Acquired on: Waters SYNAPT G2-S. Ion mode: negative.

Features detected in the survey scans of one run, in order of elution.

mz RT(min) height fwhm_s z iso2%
351.109 6.84 4.4e2 17 - -
318.137 6.84 4.0e2 11 - -
352.121 6.84 3.9e2 4 - -
367.176 6.84 3.5e2 33 - -
439.198 6.86 3.0e3 5 - -
399.203 6.86 1.7e3 3 - -
213.149 6.86 1.6e3 4 - -
417.214 6.86 1.2e3 5 - -
441.213 6.86 5.4e2 11 - -
390.195 6.86 4.6e2 11 - -
225.114 6.86 3.8e2 10 - -
187.097 6.86 3.2e2 10 - -
291.036 6.86 3.2e2 11 - -
242.139 6.87 3.6e3 3 - -
157.087 6.87 1.9e3 12 - -
955.460 6.87 1.8e3 4 1 19
376.998 6.87 1.8e3 10 - -
551.249 6.87 1.3e3 5 - -
319.122 6.87 1.1e3 17 1 -
500.228 6.87 9.0e2 9 - -
297.040 6.87 6.7e2 10 - -
169.123 6.87 6.6e2 9 - -
289.021 6.87 6.4e2 11 - -
348.184 6.87 4.9e2 4 - -
526.285 6.87 4.8e2 8 - -
301.082 6.87 4.1e2 10 - -
294.131 6.87 3.9e2 10 - -
249.150 6.87 3.4e2 15 - -
366.000 6.87 3.3e2 6 - -
267.091 6.87 2.9e2 8 - -
275.005 6.89 2.8e3 11 1 16
228.160 6.89 2.6e3 9 - -
201.113 6.89 1.5e3 4 - -
429.249 6.89 1.1e3 5 - -
331.177 6.89 9.2e2 4 - -
427.232 6.89 7.5e2 3 - -
449.221 6.89 5.2e2 10 - -
130.086 6.89 4.8e2 12 - -
322.046 6.89 3.4e2 50 - -
425.220 6.89 3.3e2 7 - -
307.062 6.89 2.9e2 5 - -
400.179 6.89 2.8e2 4 - -
397.062 6.91 4.3e3 5 1 -
268.155 6.91 1.5e3 6 - -
300.126 6.91 1.2e3 5 - -
239.165 6.91 6.8e2 6 - -
287.150 6.91 3.9e2 5 - -
229.145 6.92 2.0e3 5 - -
381.192 6.92 8.6e2 6 - -
463.204 6.92 7.6e2 6 - -
268.037 6.92 7.0e2 10 - -
377.164 6.92 6.9e2 5 - -
588.212 6.92 5.3e2 29 - -
985.466 6.92 3.1e2 5 - -
283.061 6.94 4.4e3 9 1 -
262.145 6.94 2.2e3 6 - -
266.140 6.94 2.1e3 5 - -
319.176 6.94 2.1e3 6 - -
271.155 6.94 1.7e3 5 - -
231.034 6.94 1.2e3 15 - -
347.165 6.94 1.1e3 8 - -
345.156 6.94 9.2e2 5 - -
369.157 6.94 8.8e2 5 - -
351.055 6.94 5.4e2 5 - -
281.176 6.94 5.2e2 10 - -
359.187 6.94 5.2e2 6 - -
281.045 6.94 4.3e2 15 - -
393.157 6.94 3.7e2 34 - -
343.085 6.94 3.0e2 7 - -
195.045 6.94 3.0e2 12 - -
341.196 6.94 2.8e2 27 - -
427.071 6.96 2.0e3 9 1 13
193.035 6.96 1.4e3 5 - -
395.139 6.96 1.0e3 8 - -
361.140 6.96 8.2e2 10 - -
211.098 6.96 5.2e2 6 - -
445.078 6.96 3.4e2 16 - -
395.208 6.96 2.8e2 11 - -
361.002 6.99 1.0e3 8 - -
411.979 6.99 9.1e2 69 - -
351.217 6.99 9.0e2 7 - -
407.173 6.99 7.6e2 6 - -
349.202 6.99 7.0e2 4 - -
251.095 6.99 6.8e2 13 - -
347.185 6.99 5.1e2 10 - -
309.131 6.99 4.6e2 5 - -
257.013 6.99 4.1e2 14 - -
343.141 6.99 3.0e2 14 - -
331.250 7.00 1.5e3 7 - -
401.220 7.00 1.3e3 3 - -
349.038 7.00 9.7e2 7 1 -
413.220 7.00 5.4e2 10 - -
323.152 7.00 5.2e2 11 - -
370.170 7.00 5.2e2 6 - -
571.044 7.00 3.4e2 9 - -
383.171 7.00 3.0e2 5 - -
411.165 7.02 1.2e3 3 - -
269.082 7.02 5.2e2 6 - -
288.002 7.02 4.8e2 9 - -
634.235 7.02 4.4e2 8 - -
241.145 7.02 3.8e2 12 - -
328.123 7.04 2.1e3 9 1 -
582.273 7.04 1.3e3 9 1 -
353.198 7.04 8.0e2 4 - -
285.171 7.04 7.7e2 4 - -
254.997 7.04 6.4e2 11 - -
195.070 7.04 5.2e2 11 - -
437.183 7.04 3.0e2 13 - -
314.107 7.06 1.0e3 9 1 -
393.029 7.06 5.3e2 11 - -
314.053 7.06 4.3e2 8 - -
175.040 7.06 3.2e2 7 - -
484.273 7.06 3.1e2 5 - -
267.067 7.07 2.9e3 7 1 -
349.166 7.07 2.0e3 19 1 -
238.145 7.07 1.7e3 5 - -
252.043 7.07 9.4e2 8 - -
208.074 7.07 8.7e2 3 - -
517.286 7.07 5.3e2 9 - -
957.508 7.09 4.4e3 3 1 -
514.079 7.09 4.9e2 9 - -
215.039 7.09 4.8e2 12 - -
251.149 7.09 3.7e2 9 - -
293.107 7.09 2.7e2 13 - -
308.126 7.11 1.4e3 4 - -
441.214 7.11 1.2e3 4 - -
262.108 7.11 8.8e2 4 - -
294.110 7.11 4.8e2 4 - -
346.170 7.11 2.6e2 17 - -
496.275 7.12 4.3e3 8 1 10
285.040 7.12 1.5e3 12 1 -
309.208 7.12 1.0e3 6 - -
384.161 7.12 9.1e2 6 - -
377.034 7.12 6.6e2 10 - -
183.139 7.12 5.0e2 12 - -
297.079 7.12 3.6e2 10 - -
362.983 7.12 3.4e2 8 - -
270.171 7.14 3.3e3 7 - -
207.069 7.14 2.3e3 12 - -
250.145 7.14 2.3e3 12 - -
364.998 7.14 2.0e3 10 - -
331.176 7.14 1.7e3 6 - -
268.155 7.14 1.6e3 6 - -
327.051 7.14 6.9e2 10 - -
353.035 7.14 5.6e2 9 - -
283.025 7.14 4.0e2 10 - -
322.116 7.14 2.8e2 10 - -
1039.482 7.17 3.9e3 5 - -
329.234 7.17 3.8e3 6 1 -
195.139 7.17 3.1e3 5 - -
284.033 7.17 2.0e3 9 - -
295.155 7.17 1.7e3 6 1 -
411.203 7.17 1.1e3 7 - -
809.401 7.17 5.7e2 9 - -
302.143 7.17 5.0e2 9 - -
225.150 7.19 2.2e3 3 - -
253.144 7.19 2.0e3 10 1 -
315.181 7.19 1.8e3 7 - -
309.134 7.19 1.7e3 10 1 -
353.125 7.19 1.2e3 10 1 -
337.163 7.19 3.3e2 8 - -
533.235 7.19 3.3e2 9 - -
397.222 7.19 2.8e2 14 - -
235.135 7.19 2.7e2 7 - -
470.188 7.19 2.6e2 10 - -
380.974 7.20 3.7e3 7 1 12
238.145 7.20 1.7e3 5 - -
263.129 7.20 9.7e2 7 - -
439.160 7.20 5.3e2 6 - -
555.044 7.20 4.0e2 19 - -
400.995 7.20 3.7e2 13 - -
193.090 7.22 7.9e2 10 - -
393.155 7.22 7.8e2 6 - -
461.254 7.22 7.1e2 5 - -
337.038 7.22 6.7e2 15 - -
301.016 7.22 6.5e2 7 - -
281.139 7.22 3.9e2 14 - -
295.119 7.22 3.6e2 8 - -
338.036 7.22 3.3e2 8 - -
415.234 7.22 3.2e2 9 - -
223.076 7.24 3.3e3 3 - -
243.161 7.24 2.6e3 3 - -
333.192 7.24 1.7e3 4 - -
290.143 7.24 1.2e3 11 - -
393.158 7.24 6.3e2 8 - -
323.185 7.24 3.6e2 5 - -
407.170 7.24 3.5e2 11 - -
296.188 7.24 3.2e2 16 - -
979.491 7.26 3.8e3 6 - -
1009.473 7.26 2.7e3 5 - -
228.161 7.26 1.6e3 4 1 -
342.139 7.26 1.1e3 26 - -
377.233 7.26 8.2e2 6 - -
851.411 7.26 6.1e2 5 - -
981.502 7.26 4.2e2 4 - -
535.054 7.26 3.4e2 18 - -
359.171 7.26 2.9e2 6 - -
541.031 7.27 1.8e3 59 - -
349.039 7.27 8.8e2 9 - -
835.450 7.27 2.8e2 11 - -
